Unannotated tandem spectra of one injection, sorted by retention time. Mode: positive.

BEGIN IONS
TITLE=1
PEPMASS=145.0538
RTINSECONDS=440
101.009 5
121.941 11
128.025 100
129.025 14
145.055 18
END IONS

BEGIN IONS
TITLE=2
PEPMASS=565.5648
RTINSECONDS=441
281.282 13
282.267 96
283.268 19
284.275 3
299.296 25
300.298 9
309.317 20
310.300 100
311.302 24
312.309 2
327.326 24
328.331 7
562.396 2
563.380 2
565.562 8
END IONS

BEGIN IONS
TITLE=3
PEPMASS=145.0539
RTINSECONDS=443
62.899 9
64.898 5
77.011 6
103.929 6
121.942 9
128.025 100
129.023 13
130.020 11
131.939 5
145.054 14
END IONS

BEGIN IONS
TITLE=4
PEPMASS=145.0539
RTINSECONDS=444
62.897 7
96.054 6
100.084 5
101.011 5
103.931 5
121.942 8
128.026 100
129.024 28
145.053 27
END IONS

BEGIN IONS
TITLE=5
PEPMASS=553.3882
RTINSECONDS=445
124.996 5
162.031 4
162.886 4
176.045 14
237.099 6
312.162 8
313.170 100
314.167 11
315.166 8
317.200 6
550.626 62
551.355 81
551.630 29
553.387 45
END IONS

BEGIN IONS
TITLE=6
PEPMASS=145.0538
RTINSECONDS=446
62.899 12
91.027 12
105.019 5
128.025 100
129.024 21
145.054 15
END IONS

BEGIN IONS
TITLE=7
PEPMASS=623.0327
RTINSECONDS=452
269.923 7
289.929 7
290.917 5
329.949 5
331.943 10
351.954 8
371.962 6
393.961 20
413.970 13
415.969 10
455.982 15
475.991 21
477.985 33
478.983 6
540.004 100
541.009 6
558.015 31
623.032 87
END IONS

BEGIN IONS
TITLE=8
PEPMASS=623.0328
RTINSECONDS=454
247.917 6
269.923 6
289.929 7
329.946 6
331.944 15
333.942 10
353.947 6
393.961 19
413.972 12
415.971 12
455.983 18
475.992 23
476.985 6
477.984 34
540.005 99
541.008 13
558.016 27
623.032 100
END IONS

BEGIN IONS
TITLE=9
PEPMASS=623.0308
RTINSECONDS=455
125.967 6
331.943 6
351.948 4
352.938 5
393.967 15
395.958 6
413.971 14
415.968 17
455.982 18
457.977 8
475.987 21
477.985 25
540.007 83
541.005 9
558.012 25
559.023 4
621.415 4
623.031 100
END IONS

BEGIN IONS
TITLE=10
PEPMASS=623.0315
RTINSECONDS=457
287.938 6
289.932 9
291.928 5
331.944 12
333.944 5
351.951 7
353.949 5
393.966 19
413.971 13
415.966 17
455.984 19
475.991 21
477.985 28
479.000 5
540.003 81
541.010 7
558.012 22
623.034 100
END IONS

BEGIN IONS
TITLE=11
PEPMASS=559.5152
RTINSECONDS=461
162.033 4
176.007 5
184.960 10
197.062 4
242.919 4
391.235 4
557.434 13
557.495 14
559.517 100
END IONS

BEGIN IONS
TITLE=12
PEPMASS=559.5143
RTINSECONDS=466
90.948 5
123.016 4
176.047 11
184.870 9
249.142 4
283.101 4
365.093 6
557.437 21
557.490 7
559.518 100
END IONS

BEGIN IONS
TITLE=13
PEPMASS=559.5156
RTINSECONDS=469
161.996 4
162.028 5
176.043 7
184.961 10
204.043 3
246.054 4
252.949 3
363.990 4
557.440 18
559.516 100
END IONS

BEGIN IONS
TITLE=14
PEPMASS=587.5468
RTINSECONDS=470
162.028 4
176.048 3
177.093 3
184.866 3
184.961 4
192.991 6
218.899 4
242.924 5
244.924 3
247.193 3
437.187 3
519.342 4
587.548 100
END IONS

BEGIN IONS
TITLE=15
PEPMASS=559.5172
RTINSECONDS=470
86.065 6
107.941 5
176.045 7
184.963 9
255.098 4
557.366 5
557.440 18
559.515 100
END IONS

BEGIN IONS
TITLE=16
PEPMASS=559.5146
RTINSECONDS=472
105.044 5
133.065 3
176.045 14
179.013 3
184.959 7
242.923 7
244.919 3
337.236 3
557.350 4
557.437 14
559.517 100
END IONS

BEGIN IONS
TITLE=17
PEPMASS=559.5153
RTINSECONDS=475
86.067 4
137.036 5
162.027 5
176.047 9
184.969 6
232.023 4
248.075 4
346.962 4
405.170 3
557.437 13
559.516 100
END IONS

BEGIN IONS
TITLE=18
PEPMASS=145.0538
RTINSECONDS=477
62.898 17
119.026 5
121.941 18
128.026 100
129.024 13
131.940 7
145.055 29
END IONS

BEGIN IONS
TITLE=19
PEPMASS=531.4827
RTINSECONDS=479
80.920 4
162.029 3
176.048 7
184.960 12
231.079 4
299.109 4
365.094 6
529.365 6
529.400 5
531.484 100
END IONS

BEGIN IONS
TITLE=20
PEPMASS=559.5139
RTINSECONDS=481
80.918 4
162.032 6
176.045 7
184.869 3
501.347 3
557.441 14
559.514 100
END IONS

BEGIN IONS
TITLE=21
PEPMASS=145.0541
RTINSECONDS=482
62.896 12
64.895 5
103.929 11
116.946 7
118.047 5
121.942 17
123.940 5
128.025 100
129.022 17
130.016 5
131.937 15
133.936 5
145.053 24
END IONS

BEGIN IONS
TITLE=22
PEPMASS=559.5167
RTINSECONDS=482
133.996 4
162.030 4
176.047 7
184.959 9
242.916 3
285.117 5
557.439 11
559.515 100
END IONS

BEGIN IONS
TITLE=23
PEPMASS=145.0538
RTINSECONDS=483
62.897 13
64.897 10
103.927 5
121.941 16
123.940 6
128.025 100
129.022 13
131.939 7
145.052 31
END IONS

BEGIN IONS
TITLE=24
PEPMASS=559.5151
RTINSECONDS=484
162.032 7
176.045 11
184.867 8
184.962 10
200.067 4
255.056 4
268.811 4
303.178 4
341.203 4
346.867 4
557.436 21
559.514 100
END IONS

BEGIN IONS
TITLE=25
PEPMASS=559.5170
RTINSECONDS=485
133.993 3
162.029 5
167.986 3
176.045 5
184.961 11
211.954 3
242.923 4
248.068 3
271.101 3
557.445 13
559.516 100
END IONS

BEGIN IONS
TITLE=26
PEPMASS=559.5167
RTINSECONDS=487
158.939 5
162.028 5
176.046 9
184.869 4
184.963 7
191.007 4
346.966 4
409.181 4
556.326 7
557.436 15
559.517 100
END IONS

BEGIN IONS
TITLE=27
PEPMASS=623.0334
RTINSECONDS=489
176.046 11
184.960 9
269.923 9
287.935 9
331.944 15
351.954 10
353.948 8
393.963 18
413.969 15
415.964 14
455.980 27
475.991 25
477.984 38
540.006 94
541.006 18
558.014 35
621.413 8
623.034 100
END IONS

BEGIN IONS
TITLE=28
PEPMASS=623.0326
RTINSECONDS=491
176.045 19
184.962 9
269.923 7
309.938 6
331.944 12
351.949 10
373.957 8
393.963 22
413.972 20
415.968 17
455.983 12
475.993 24
477.985 46
540.003 100
541.005 8
558.013 32
621.419 7
623.031 99
END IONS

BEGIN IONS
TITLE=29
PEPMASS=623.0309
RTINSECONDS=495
162.030 10
184.961 10
269.927 6
331.940 6
351.951 6
393.961 22
413.966 11
415.967 18
455.981 13
475.990 21
477.985 31
540.004 76
541.005 11
558.013 21
619.425 7
620.442 6
621.422 11
623.031 100
END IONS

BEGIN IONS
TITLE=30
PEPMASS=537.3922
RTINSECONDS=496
82.916 3
83.057 5
133.998 10
164.998 5
176.048 9
184.964 14
192.991 4
193.064 4
281.280 7
282.266 20
283.268 13
300.303 4
311.295 4
363.783 4
535.258 4
535.321 4
535.358 4
537.392 100
END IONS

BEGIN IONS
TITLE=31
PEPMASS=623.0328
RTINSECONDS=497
176.046 13
184.960 10
289.929 7
351.948 10
373.965 7
393.962 18
415.967 10
455.986 19
475.988 21
477.985 39
540.004 95
541.005 12
558.014 39
559.020 6
619.446 7
620.440 8
621.416 7
623.032 100
END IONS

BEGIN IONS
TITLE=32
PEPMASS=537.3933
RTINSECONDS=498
82.916 2
123.016 3
133.996 3
162.978 3
165.036 2
176.047 8
184.961 12
199.982 2
200.934 3
237.091 2
281.280 2
282.269 14
299.295 2
318.784 4
343.215 2
381.793 2
499.265 2
537.392 100
END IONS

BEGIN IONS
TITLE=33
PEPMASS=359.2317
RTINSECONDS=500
161.993 10
176.044 8
184.959 14
191.014 8
192.991 5
268.083 11
269.088 5
359.233 100
END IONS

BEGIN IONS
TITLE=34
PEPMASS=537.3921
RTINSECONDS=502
86.067 5
123.019 6
130.986 5
160.011 5
162.033 10
162.976 4
164.994 5
176.046 17
184.960 7
192.990 9
256.249 5
281.281 8
282.269 25
283.270 7
299.294 8
336.795 8
341.193 5
537.391 100
END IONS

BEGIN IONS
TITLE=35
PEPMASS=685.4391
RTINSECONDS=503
90.949 2
162.029 2
174.027 3
176.009 3
176.046 8
184.968 2
277.959 2
341.147 3
341.196 4
346.864 3
379.961 2
683.438 46
683.628 3
685.436 100
END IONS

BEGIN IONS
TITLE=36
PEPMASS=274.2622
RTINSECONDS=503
70.034 12
88.046 7
91.025 6
105.043 9
106.060 11
117.044 12
118.059 6
161.995 6
179.069 9
184.961 5
191.069 13
203.065 7
217.092 6
218.094 6
233.118 6
254.236 5
256.252 15
274.262 100
END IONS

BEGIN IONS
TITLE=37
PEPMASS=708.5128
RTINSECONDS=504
133.999 5
176.046 10
184.961 8
295.130 5
439.202 15
495.264 75
496.266 17
551.328 100
552.332 56
553.337 10
607.394 99
608.390 38
663.454 82
664.459 55
665.459 12
705.457 5
705.514 10
708.514 5
END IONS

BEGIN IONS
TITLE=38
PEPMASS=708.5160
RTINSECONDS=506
176.046 5
437.190 6
439.197 16
495.265 84
496.266 20
497.274 8
551.326 100
552.333 31
553.333 14
607.390 85
607.783 3
608.395 52
609.397 11
663.455 84
664.456 32
665.464 6
705.522 4
706.515 3
END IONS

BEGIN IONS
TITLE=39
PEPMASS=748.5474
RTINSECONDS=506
86.068 100
87.069 8
176.046 11
184.960 5
218.906 6
346.965 5
551.330 10
608.396 8
663.459 12
664.471 6
685.444 6
745.446 5
END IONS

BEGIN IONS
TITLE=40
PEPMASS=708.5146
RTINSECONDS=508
383.132 3
437.187 3
439.198 11
440.207 3
495.263 69
496.267 22
497.264 4
551.328 100
552.330 30
553.327 7
607.391 94
608.395 46
609.399 8
663.457 72
664.459 45
665.460 9
705.531 3
708.513 4
END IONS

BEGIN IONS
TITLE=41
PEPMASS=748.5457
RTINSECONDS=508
86.068 100
87.071 8
88.083 3
123.020 3
133.997 5
162.030 5
176.046 7
252.951 3
346.956 4
495.258 10
551.323 7
552.325 3
607.394 15
608.389 3
663.456 22
685.431 11
687.441 3
745.483 4
END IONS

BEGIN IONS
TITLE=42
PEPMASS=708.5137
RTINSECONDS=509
383.136 2
439.200 13
440.199 4
495.263 70
496.268 25
497.272 4
551.326 86
552.329 35
553.332 7
607.391 100
608.394 38
609.398 8
663.455 64
664.456 38
665.464 7
705.517 2
708.511 2
END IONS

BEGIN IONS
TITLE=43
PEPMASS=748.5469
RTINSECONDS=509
86.068 100
87.070 9
88.086 3
133.996 4
184.960 3
216.905 4
495.272 5
496.266 3
551.330 17
552.327 7
607.394 8
608.402 6
663.458 18
664.458 3
685.437 10
686.434 3
687.440 5
748.540 4
END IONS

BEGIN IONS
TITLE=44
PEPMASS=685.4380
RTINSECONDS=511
683.434 3
685.437 100
END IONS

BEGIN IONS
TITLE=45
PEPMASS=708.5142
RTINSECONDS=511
439.197 17
440.200 5
495.263 85
496.267 25
497.272 8
551.327 100
552.330 36
553.335 10
607.391 89
608.395 37
609.398 8
663.454 68
664.458 45
665.463 8
708.511 3
END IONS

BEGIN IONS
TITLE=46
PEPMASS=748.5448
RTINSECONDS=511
86.068 100
87.067 5
88.083 7
158.941 3
162.032 4
176.009 3
184.958 4
216.904 3
226.941 3
437.186 3
495.262 9
551.324 15
607.389 12
608.405 8
619.530 4
663.452 11
664.455 3
685.440 7
END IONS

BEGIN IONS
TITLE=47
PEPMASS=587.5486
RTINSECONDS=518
133.996 3
162.030 5
162.979 3
176.047 11
181.065 3
184.962 17
339.176 3
459.323 3
587.547 100
END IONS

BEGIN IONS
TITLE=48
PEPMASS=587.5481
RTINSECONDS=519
90.949 3
133.997 4
142.957 4
148.959 3
176.044 7
179.012 3
184.962 14
191.008 3
192.992 3
218.988 3
259.053 3
283.272 3
459.322 3
558.022 6
587.549 100
END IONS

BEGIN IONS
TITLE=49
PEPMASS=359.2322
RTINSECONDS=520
161.998 5
176.047 7
184.959 13
221.031 5
268.088 7
359.231 100
END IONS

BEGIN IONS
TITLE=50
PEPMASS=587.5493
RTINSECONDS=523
133.994 3
162.030 5
176.044 7
181.067 3
184.959 9
218.066 3
221.094 3
242.921 4
252.949 4
282.265 3
283.272 7
299.296 7
301.300 5
341.201 3
459.314 3
519.341 5
585.528 3
587.549 100
END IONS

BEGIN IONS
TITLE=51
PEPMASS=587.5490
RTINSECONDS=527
133.060 3
133.995 4
162.030 3
176.048 10
184.962 9
191.011 4
242.921 4
248.078 4
252.950 3
346.960 3
437.189 6
459.321 3
519.332 3
538.541 3
584.280 3
585.463 3
585.533 3
587.547 100
END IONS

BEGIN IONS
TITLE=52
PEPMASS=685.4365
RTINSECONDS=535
162.031 11
176.011 5
176.048 21
216.907 9
237.093 6
343.090 4
346.966 8
360.981 4
429.080 5
683.436 56
683.509 5
683.598 4
685.438 100
END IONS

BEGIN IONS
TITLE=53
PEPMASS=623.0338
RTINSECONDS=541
125.964 10
133.995 7
176.048 8
242.925 6
353.954 8
393.961 17
413.973 14
415.966 14
437.188 7
455.989 18
457.984 10
475.991 27
477.987 41
540.004 76
541.009 10
558.016 28
620.438 12
623.032 100
END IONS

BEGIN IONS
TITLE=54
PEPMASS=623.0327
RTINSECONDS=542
123.016 7
184.963 11
226.935 6
331.944 13
351.950 7
393.963 18
413.973 11
414.958 7
415.971 15
455.978 12
475.990 12
477.985 29
540.004 77
541.003 8
558.014 28
559.020 6
621.416 8
623.033 100
END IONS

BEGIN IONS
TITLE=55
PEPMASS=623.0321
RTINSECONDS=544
162.028 7
184.965 7
226.935 7
289.932 7
291.929 7
331.949 9
393.966 20
413.970 12
415.966 7
455.980 19
475.992 19
477.981 27
540.004 84
541.010 10
558.011 29
620.438 9
621.401 6
623.032 100
END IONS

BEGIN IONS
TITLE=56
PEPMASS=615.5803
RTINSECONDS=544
133.996 9
158.944 3
162.028 4
172.013 5
176.046 11
184.960 7
208.873 4
216.907 4
218.902 4
255.113 3
337.152 3
437.191 4
488.300 3
559.523 3
612.360 4
613.349 10
613.509 3
615.580 100
END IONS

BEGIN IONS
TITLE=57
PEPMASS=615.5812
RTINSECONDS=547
132.077 3
133.994 6
158.942 3
162.032 4
176.012 3
176.044 10
184.961 5
200.937 2
216.905 3
218.899 2
226.936 5
242.924 2
341.199 5
346.973 3
613.337 6
613.525 2
615.582 100
END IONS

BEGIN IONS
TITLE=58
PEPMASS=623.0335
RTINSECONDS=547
176.046 9
184.960 11
226.936 5
289.928 6
290.911 4
351.957 7
393.966 16
395.958 4
413.974 8
415.973 6
455.981 16
457.978 6
475.989 15
477.984 25
540.002 75
541.003 8
558.013 25
623.034 100
END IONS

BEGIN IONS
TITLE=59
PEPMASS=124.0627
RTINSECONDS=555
79.026 4
80.019 11
83.031 36
84.034 5
103.028 4
107.033 12
121.063 5
122.072 9
124.062 100
END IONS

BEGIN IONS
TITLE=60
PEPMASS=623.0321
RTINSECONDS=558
289.933 5
331.942 7
351.952 6
393.963 19
413.968 9
415.967 11
455.985 10
457.976 6
475.991 16
477.985 29
540.004 81
541.006 7
558.019 22
623.031 100
END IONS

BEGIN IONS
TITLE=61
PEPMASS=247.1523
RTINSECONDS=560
83.032 8
107.033 6
124.062 100
125.066 10
135.944 2
148.064 24
165.093 11
189.095 2
END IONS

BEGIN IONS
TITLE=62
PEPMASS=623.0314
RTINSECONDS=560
289.935 4
331.944 9
351.949 4
353.948 5
393.964 19
395.960 4
413.971 7
415.968 13
455.981 14
457.981 5
475.989 19
477.986 33
478.990 5
540.004 86
541.006 7
558.015 27
623.033 100
END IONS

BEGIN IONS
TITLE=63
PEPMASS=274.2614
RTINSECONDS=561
88.047 12
106.066 6
128.116 4
143.949 4
254.233 6
256.248 22
274.260 100
END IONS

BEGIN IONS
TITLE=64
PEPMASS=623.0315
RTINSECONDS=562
289.931 4
331.944 7
351.950 5
393.963 14
413.970 8
415.967 10
455.981 11
457.976 5
475.990 15
477.986 31
540.003 85
541.007 9
558.015 26
623.032 100
END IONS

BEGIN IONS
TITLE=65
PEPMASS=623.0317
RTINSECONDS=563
289.930 6
331.945 8
351.951 7
353.945 4
393.962 17
413.972 12
415.967 10
455.985 14
457.978 5
475.991 13
477.986 29
540.003 81
541.006 7
558.016 22
623.031 100
END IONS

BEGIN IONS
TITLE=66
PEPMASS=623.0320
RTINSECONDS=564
289.932 8
290.919 5
331.944 10
351.954 9
373.958 4
393.964 23
413.969 14
415.967 13
455.982 16
457.978 7
475.990 19
477.986 36
478.986 4
540.004 96
541.009 9
558.014 36
623.031 100
END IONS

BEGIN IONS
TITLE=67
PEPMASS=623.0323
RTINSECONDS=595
269.923 5
289.931 6
290.915 4
331.944 8
351.951 7
353.946 4
393.964 19
395.957 4
413.969 12
415.966 12
455.984 14
457.982 5
475.990 20
477.985 35
540.004 85
541.006 9
558.014 28
623.032 100
END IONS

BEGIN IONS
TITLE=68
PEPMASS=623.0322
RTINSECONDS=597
269.924 6
289.931 6
290.915 4
291.928 5
331.944 14
351.950 9
393.964 24
395.960 5
413.971 14
415.966 13
455.981 18
457.981 6
475.991 21
477.986 36
540.004 99
541.006 8
558.016 31
623.032 100
END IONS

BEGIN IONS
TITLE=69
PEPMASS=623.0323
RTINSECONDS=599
269.925 4
289.932 6
290.916 4
331.943 11
351.952 7
393.964 21
413.970 14
415.966 13
455.984 17
457.980 4
475.989 19
477.985 34
478.982 4
540.004 99
541.007 9
558.014 30
623.032 100
END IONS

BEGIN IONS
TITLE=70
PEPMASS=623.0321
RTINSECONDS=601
289.931 4
331.943 10
351.951 7
393.964 18
413.969 11
415.966 12
455.984 13
457.978 5
475.990 16
477.986 35
478.983 4
540.004 84
541.007 8
558.013 25
623.032 100
END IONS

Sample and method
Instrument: impact HD
Sample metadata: run type: pooled QC
Data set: Mount Pisgah Mushrooms 2019 Samples
